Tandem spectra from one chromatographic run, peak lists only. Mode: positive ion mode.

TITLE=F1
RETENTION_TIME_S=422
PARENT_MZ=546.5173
# mz;Height
546.523;100.0
528.512;7.1
516.495;2.4
469.362;2.3
280.262;6.9
264.268;17.5
262.251;48.7
234.155;1.6

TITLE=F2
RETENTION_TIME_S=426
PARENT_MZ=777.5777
# mz;Height
770.601;25.8
762.598;25.5
759.552;8.4
733.518;3.3
636.540;48.1
635.546;3.2
509.280;7.5
508.281;4.5
393.296;41.3
392.292;49.3
391.276;3.7
390.275;5.3
388.291;7.5
387.289;7.9
386.275;100.0
385.273;84.0
308.303;3.6
307.299;3.5
295.318;3.6
294.319;3.7
184.072;8.6

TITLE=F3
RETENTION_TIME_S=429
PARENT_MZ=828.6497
# mz;Height
810.693;6.5
770.604;100.0
769.495;4.9
630.631;4.8
629.574;3.3
361.266;3.4
184.071;11.5

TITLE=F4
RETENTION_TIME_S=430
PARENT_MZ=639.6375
# mz;Height
639.637;100.0
552.534;8.1
534.523;17.5
516.511;1.7
504.511;1.2
282.280;1.4
264.269;6.0
252.278;1.2
88.113;40.6

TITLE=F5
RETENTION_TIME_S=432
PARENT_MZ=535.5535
# mz;Height
517.519;20.5
505.519;4.4
283.282;12.0
282.279;12.3
265.272;100.0
264.268;82.3
253.272;8.3
252.270;8.9

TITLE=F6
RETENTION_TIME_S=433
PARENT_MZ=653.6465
# mz;Height
653.638;100.0
554.548;8.5
554.517;2.8
553.533;19.4
552.581;2.8
552.550;5.7
552.525;18.5
536.569;4.7
536.529;54.2
535.549;8.4
535.518;39.9
534.543;20.5
534.515;39.4
518.539;4.1
298.276;4.2
267.770;3.0
266.267;2.0
265.274;19.0
264.267;31.5
102.136;3.5
102.128;18.6

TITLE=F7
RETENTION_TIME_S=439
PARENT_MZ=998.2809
# mz;Height
998.288;100.0
995.105;0.7
963.302;1.0
963.243;13.4
963.213;2.6
940.738;1.0
725.154;1.2
537.345;0.8
519.179;0.7
519.136;1.4
503.126;1.3
503.106;3.4
445.115;11.2
429.086;12.7
415.032;1.1
371.103;18.8
355.120;0.6
355.070;16.0
341.034;0.6
341.015;4.7
297.082;1.7
297.072;0.7
281.049;4.6
267.006;1.6
223.061;1.3

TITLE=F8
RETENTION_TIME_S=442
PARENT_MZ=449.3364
# mz;Height
449.335;100.0
419.313;13.9
369.157;7.8
350.354;10.2
250.257;6.5
59.063;83.6

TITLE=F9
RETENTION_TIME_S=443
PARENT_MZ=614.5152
# mz;Height
614.520;100.0
605.323;7.6
605.294;2.3
597.390;10.5
579.399;2.3
579.390;1.1
579.367;9.7
563.338;24.9
551.334;4.5
549.332;1.1
521.248;1.1
496.154;2.1
309.051;3.3
295.029;4.5
281.029;4.0
281.009;18.3
279.116;3.2
266.992;4.7
252.978;6.0
224.949;1.4
100.114;16.0

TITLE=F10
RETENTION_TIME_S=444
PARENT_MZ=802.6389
# mz;Height
802.630;100.0
800.034;0.6
759.546;0.9
759.514;2.1
751.605;1.3
744.574;0.7
661.551;0.7
639.570;1.4
625.469;1.0
609.469;5.6
511.361;0.5
483.359;2.0
467.373;6.4
455.373;2.2
437.370;1.7
371.249;0.8
353.235;2.1
313.273;2.3
219.173;1.1
186.078;1.7
185.075;1.2
184.073;10.9

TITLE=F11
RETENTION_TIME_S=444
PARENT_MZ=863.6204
# mz;Height
845.711;7.8
817.626;100.0
804.567;22.9
803.414;22.9
776.622;75.0
776.590;67.5
764.667;22.3
762.609;43.5
762.580;33.4
721.490;61.4
705.511;42.9
705.487;42.9
677.506;14.0
676.462;7.0
661.480;6.9
617.467;20.1
592.387;26.2
533.366;18.6
517.390;12.2
461.372;46.2
393.222;16.0
184.073;20.1
184.059;7.3
152.104;13.3

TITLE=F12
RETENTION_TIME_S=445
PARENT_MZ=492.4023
# mz;Height
492.403;47.9
475.297;14.1
419.227;8.6
363.173;10.1
307.115;3.4
251.052;3.7
102.130;100.0

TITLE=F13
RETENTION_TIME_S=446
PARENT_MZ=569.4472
# mz;Height
569.452;100.0
551.552;38.3
533.539;4.4
401.203;1.9
267.279;5.2
266.298;5.4
266.280;1.8
266.262;1.6
265.295;2.8
265.270;10.2
264.268;9.7

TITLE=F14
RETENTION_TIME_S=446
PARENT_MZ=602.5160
# mz;Height
585.494;3.7
88.113;100.0
88.073;10.1

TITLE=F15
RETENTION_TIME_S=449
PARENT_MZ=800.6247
# mz;Height
798.140;3.7
798.110;5.5
797.996;4.6
782.669;3.6
757.514;94.5
677.547;6.6
659.583;4.5
659.536;23.6
585.490;3.2
495.400;4.8
489.233;9.6
467.378;11.5
453.388;3.1
453.356;21.8
385.222;3.1
369.230;8.2
339.218;3.1
185.076;13.2
184.073;100.0
164.008;6.0

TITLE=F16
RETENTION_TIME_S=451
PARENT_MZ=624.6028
# mz;Height
624.602;100.0
607.382;4.9
589.539;2.4
589.519;19.3
589.481;4.8
526.752;4.6
463.378;14.2
353.265;5.6
339.276;7.3
327.278;1.8
327.251;3.6
325.267;1.8
88.112;6.2
59.068;2.3
59.062;17.0

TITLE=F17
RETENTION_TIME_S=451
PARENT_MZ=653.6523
# mz;Height
653.655;62.4
618.603;30.3
548.535;100.0
518.519;41.7
292.310;20.9
264.274;19.8
88.118;24.8
88.112;96.4

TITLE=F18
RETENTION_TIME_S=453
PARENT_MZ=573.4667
# mz;Height
556.481;9.0
538.489;100.0
538.448;4.4
356.289;4.8
355.292;3.6
328.298;4.6
327.303;9.6
314.291;5.6
314.278;18.0
313.293;3.7
313.280;10.5
313.262;9.4
300.260;25.1
299.263;16.1
59.063;28.8

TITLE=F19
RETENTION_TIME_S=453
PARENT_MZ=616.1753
# mz;Height
616.175;100.0
614.516;1.2
614.213;0.7
557.208;0.6
557.163;12.4
498.158;0.6
498.145;1.4

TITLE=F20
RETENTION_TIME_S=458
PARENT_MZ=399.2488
# mz;Height
399.246;100.0
381.317;54.0
343.191;4.3
338.971;83.6
299.157;41.8
256.960;14.8
199.077;26.0
102.127;4.7
98.985;6.9

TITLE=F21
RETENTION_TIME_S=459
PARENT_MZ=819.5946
# mz;Height
819.589;100.0
790.120;8.3
773.578;17.3
760.622;45.1
705.490;6.4
689.508;3.9
677.461;13.8
661.461;25.9
636.631;21.9
633.463;9.5
632.474;3.7
632.449;2.8
631.474;3.0
631.448;12.3
630.609;3.4
617.457;4.5
617.428;5.0
612.611;2.7
589.448;4.7
586.593;2.9
548.376;5.2
520.359;3.4
489.356;5.6
467.367;4.6
461.361;9.0
436.279;4.0
365.159;3.2
184.074;5.8

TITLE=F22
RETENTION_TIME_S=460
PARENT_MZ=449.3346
# mz;Height
449.336;100.0
59.063;54.4

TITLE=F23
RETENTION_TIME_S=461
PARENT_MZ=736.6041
# mz;Height
701.569;5.0
701.545;3.7
693.551;5.0
663.457;100.0
607.407;5.8
607.384;23.4
589.539;8.0
551.347;8.8
551.316;20.8
547.477;13.0
547.454;3.3
507.397;3.2
495.269;39.8
493.413;5.2
493.386;3.1
491.382;6.3
491.367;10.0
480.327;9.3
465.373;5.6
463.332;6.1
439.342;9.4
439.205;6.6
431.273;8.8
179.003;3.1
74.098;31.0

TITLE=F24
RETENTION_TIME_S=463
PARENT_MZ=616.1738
# mz;Height
616.174;100.0
614.528;0.8
614.246;1.5
557.170;15.6
498.144;1.3

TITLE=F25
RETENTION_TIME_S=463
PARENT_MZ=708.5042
# mz;Height
708.510;100.0
663.442;39.1
607.390;24.3
607.359;3.8
551.381;2.7
551.332;10.2
551.314;2.7
549.492;1.8
495.264;16.2
439.208;3.2

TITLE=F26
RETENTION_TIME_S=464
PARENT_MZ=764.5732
# mz;Height
764.566;100.0
762.125;0.5
729.610;0.7
663.457;1.8
607.403;0.6
601.518;0.5
579.535;11.5
493.386;1.0
492.384;0.5
467.379;1.0
465.359;1.0
102.128;10.3

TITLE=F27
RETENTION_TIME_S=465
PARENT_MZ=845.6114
# mz;Height
845.608;100.0
799.607;10.6
771.604;1.3
745.517;2.0
731.489;1.3
703.472;10.7
700.519;1.1
689.495;2.4
687.475;15.8
686.480;1.2
659.490;2.5
659.465;2.3
658.477;9.9
657.470;3.7
643.458;3.6
643.429;0.9
630.485;3.1
615.443;2.2
602.514;1.4
574.383;3.9
546.384;4.3
531.360;1.4
515.374;2.0
487.384;1.8
405.232;1.2
393.212;0.9
377.228;1.1
349.230;1.1

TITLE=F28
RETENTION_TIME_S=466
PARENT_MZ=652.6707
# mz;Height
652.664;100.0
642.520;6.6
565.557;19.6
530.793;8.0
88.114;18.0

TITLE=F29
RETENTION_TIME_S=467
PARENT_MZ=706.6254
# mz;Height
706.631;100.0
629.535;15.2
548.451;19.0
237.107;3.1
219.098;9.0
88.111;45.2
59.063;1.6

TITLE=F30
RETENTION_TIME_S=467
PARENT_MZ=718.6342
# mz;Height
718.631;100.0
658.477;11.1
603.528;35.0
341.308;2.1
327.291;1.7
321.203;2.7
320.192;2.7
319.197;2.7
184.066;2.1
100.113;20.7

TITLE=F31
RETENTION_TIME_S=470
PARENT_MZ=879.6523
# mz;Height
879.662;100.0
876.837;2.0
819.681;3.2
819.576;0.6
819.539;2.4
819.447;4.5
819.419;1.7
812.659;1.3
721.523;8.8
721.487;1.2
721.466;0.6
692.535;4.8
677.459;2.4
661.461;0.6
633.482;0.6
546.380;2.1
534.403;0.5
520.370;2.1
492.383;0.5
184.075;0.6

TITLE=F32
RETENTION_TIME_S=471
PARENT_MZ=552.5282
# mz;Height
535.552;4.3
535.529;4.9
535.494;3.2
535.479;8.1
534.541;17.3
534.518;30.2
534.488;4.9
282.284;25.5
264.290;4.4
264.269;100.0
189.182;3.9
189.170;7.7
163.147;4.5
149.134;9.1
137.130;3.3

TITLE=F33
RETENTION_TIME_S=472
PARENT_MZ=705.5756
# mz;Height
705.567;100.0
645.506;1.6
632.335;7.3
550.829;1.1
547.498;1.1
547.453;11.8
489.384;2.8
449.313;1.3
435.237;0.7
319.198;1.8
309.214;0.8
219.203;1.2
219.175;8.8
163.113;2.9
59.064;1.7

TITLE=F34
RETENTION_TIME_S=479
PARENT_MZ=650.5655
# mz;Height
650.559;86.5
633.608;4.4
633.549;30.9
632.642;5.9
632.622;6.9
615.597;4.4
615.534;100.0
577.511;12.2
563.400;34.2
365.328;3.4
363.293;9.3
355.332;12.1
353.306;57.1
351.291;13.5
339.290;12.9
337.272;27.7
313.264;7.9
121.104;3.2
88.112;11.3

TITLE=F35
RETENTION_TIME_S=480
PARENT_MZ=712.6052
# mz;Height
712.604;100.0
654.514;1.4
652.491;1.4
652.459;1.9
649.453;3.2
630.546;1.4
551.504;9.0
523.467;26.4
512.377;2.1
467.391;10.0
467.366;23.4
456.369;1.3
453.366;6.6
439.342;42.5
155.105;1.9

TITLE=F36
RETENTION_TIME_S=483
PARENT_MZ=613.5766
# mz;Height
596.529;3.7
578.522;100.0
340.293;12.0
339.289;9.6
314.275;13.9
313.274;12.1

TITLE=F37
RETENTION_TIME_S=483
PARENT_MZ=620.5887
# mz;Height
603.548;5.8
603.517;4.6
603.408;16.1
602.632;3.5
602.586;100.0
585.538;9.1
584.590;6.6
584.548;3.4
363.281;6.2
361.274;8.9
264.272;3.1
254.246;6.0
236.237;35.8
224.236;3.8
88.112;8.2

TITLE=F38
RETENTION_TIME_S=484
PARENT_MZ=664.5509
# mz;Height
647.551;73.2
643.503;4.9
629.561;8.4
629.538;43.9
608.382;7.2
552.335;14.8
545.455;7.9
529.465;62.6
496.271;26.8
487.448;8.6
473.400;33.9
365.252;8.8
363.283;14.8
362.273;17.0
361.273;13.9
343.311;69.0
342.306;100.0
341.308;44.5
289.250;10.3
288.242;13.0
287.241;10.9
271.241;4.8
270.224;13.4
269.227;13.7
204.184;8.9
203.176;8.1
203.106;34.3
161.095;13.8

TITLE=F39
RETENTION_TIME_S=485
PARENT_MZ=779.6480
# mz;Height
779.656;100.0
762.612;9.0
744.630;57.4
726.625;4.1
720.520;5.1
719.511;72.3
719.438;13.0
719.421;5.1
659.502;16.5
659.486;16.8
643.528;10.4
604.509;3.7
603.519;2.8
506.388;2.5
489.304;2.5
481.386;4.1
480.381;4.4
474.333;12.1
392.295;3.0
387.279;3.7
387.268;3.0
343.196;4.2
321.212;26.4
222.050;8.1
221.071;2.2
221.052;10.5
59.063;6.3

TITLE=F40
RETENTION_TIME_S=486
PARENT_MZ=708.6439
# mz;Height
708.653;100.0
663.445;15.7
648.530;5.0
648.452;5.0
603.597;22.5
593.552;3.2
551.306;4.6
545.458;20.4
545.429;2.5
529.492;4.5
529.466;8.0
529.447;3.5
262.250;5.3
203.103;7.8
161.096;8.6
88.113;69.5

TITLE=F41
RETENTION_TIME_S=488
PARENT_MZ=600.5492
# mz;Height
600.549;31.3
583.545;4.1
583.523;7.7
565.523;100.0
439.397;3.1
439.379;5.1
383.316;16.4
341.309;10.2
327.290;40.8
313.273;34.5

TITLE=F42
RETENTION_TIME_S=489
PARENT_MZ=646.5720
# mz;Height
629.544;13.0
628.601;100.0
611.546;3.6
610.590;11.4
387.288;4.2
313.253;3.1
280.263;4.1
264.268;14.1
262.253;26.1
250.251;3.4

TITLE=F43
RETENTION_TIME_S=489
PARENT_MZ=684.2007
# mz;Height
684.201;100.0
489.049;1.3
429.087;29.5
400.983;2.1
355.070;10.6
341.016;19.7
295.101;0.9
281.050;3.1
267.000;2.6
221.084;4.6
207.031;2.5
147.064;1.4

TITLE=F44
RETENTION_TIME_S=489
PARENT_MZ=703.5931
# mz;Height
703.590;100.0
643.520;21.8
529.567;7.9
59.063;13.2

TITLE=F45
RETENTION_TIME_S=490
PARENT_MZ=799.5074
# mz;Height
799.513;100.0
781.663;14.3
769.569;0.5
743.476;1.1
743.462;3.9
743.451;1.1
743.428;1.9
742.455;0.5
739.437;4.0
687.399;0.5
687.368;4.6
643.531;7.0
619.646;4.4
619.617;4.8
581.341;8.6
525.303;2.2
525.276;3.6
392.297;4.2
363.189;4.0
363.172;5.9
307.116;1.0
265.276;2.2
264.270;2.7
234.173;0.9
219.174;6.3
219.137;1.5
163.110;1.0
149.023;1.1

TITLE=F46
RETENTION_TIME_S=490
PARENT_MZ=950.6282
# mz;Height
950.627;100.0
947.664;2.3
933.608;9.3
890.639;7.1
822.546;3.2
822.498;23.8
821.492;2.6
820.479;4.7
805.488;2.1
765.422;2.5
764.403;6.2
730.469;16.0
633.345;2.3
633.324;3.2
602.358;2.3
601.344;56.1
256.153;2.1
255.136;1.9
219.175;5.1

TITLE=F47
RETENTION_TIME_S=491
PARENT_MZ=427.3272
# mz;Height
427.327;100.0
418.352;3.1
418.319;14.3
410.287;2.0
315.253;1.8
264.267;8.1
222.025;0.7
185.116;4.5
162.953;3.2
162.944;14.4
139.114;1.2
118.920;2.2
115.078;1.6
104.105;1.5
102.134;0.5
91.057;1.9
88.114;3.9
59.051;1.1
57.073;1.1

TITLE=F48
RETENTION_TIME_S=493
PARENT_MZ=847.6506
# mz;Height
847.653;100.0
830.696;6.6
830.657;0.9
812.686;10.4
801.606;4.9
760.579;1.0
733.480;0.9
705.488;4.6
689.490;9.8
662.617;5.6
661.506;1.6
660.498;3.4
659.470;1.1
650.649;1.7
650.628;1.3
645.473;1.8
632.616;2.6
632.499;1.8
617.479;1.3
604.550;3.2
604.526;1.9
603.525;0.9
589.410;2.0
548.401;13.8
547.399;5.3
517.383;1.0
489.394;2.8
184.072;0.9

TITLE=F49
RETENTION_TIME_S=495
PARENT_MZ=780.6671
# mz;Height
780.663;100.0
778.189;2.3
763.636;14.5
763.600;2.5
745.628;49.1
744.503;2.3
727.621;3.3
703.564;2.3
603.560;4.3
603.531;19.8
597.490;3.0
577.523;4.4
551.492;3.5
535.443;2.2
534.430;2.7
507.385;3.1
507.364;4.1
483.399;7.1
481.384;24.3
480.378;2.1
479.372;18.5
475.343;3.1
474.331;1.9
439.340;2.4
389.299;2.3
341.304;3.9
339.290;7.2
263.243;2.7

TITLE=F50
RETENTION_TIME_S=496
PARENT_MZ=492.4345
# mz;Height
492.435;13.3
475.418;16.6
475.393;7.6
475.306;11.8
475.289;3.2
419.348;25.0
419.240;9.0
363.173;21.8
307.119;3.1
307.103;5.7
251.039;3.4
167.071;7.0
149.059;17.2
107.051;11.7
102.128;100.0

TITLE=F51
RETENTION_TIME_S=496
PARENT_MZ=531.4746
# mz;Height
531.469;100.0
475.422;46.7
419.357;57.5
419.338;14.6
167.069;40.0
149.064;18.9
149.056;25.8
107.049;29.9

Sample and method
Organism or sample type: Homo sapiens
This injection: material: plasma
Dataset: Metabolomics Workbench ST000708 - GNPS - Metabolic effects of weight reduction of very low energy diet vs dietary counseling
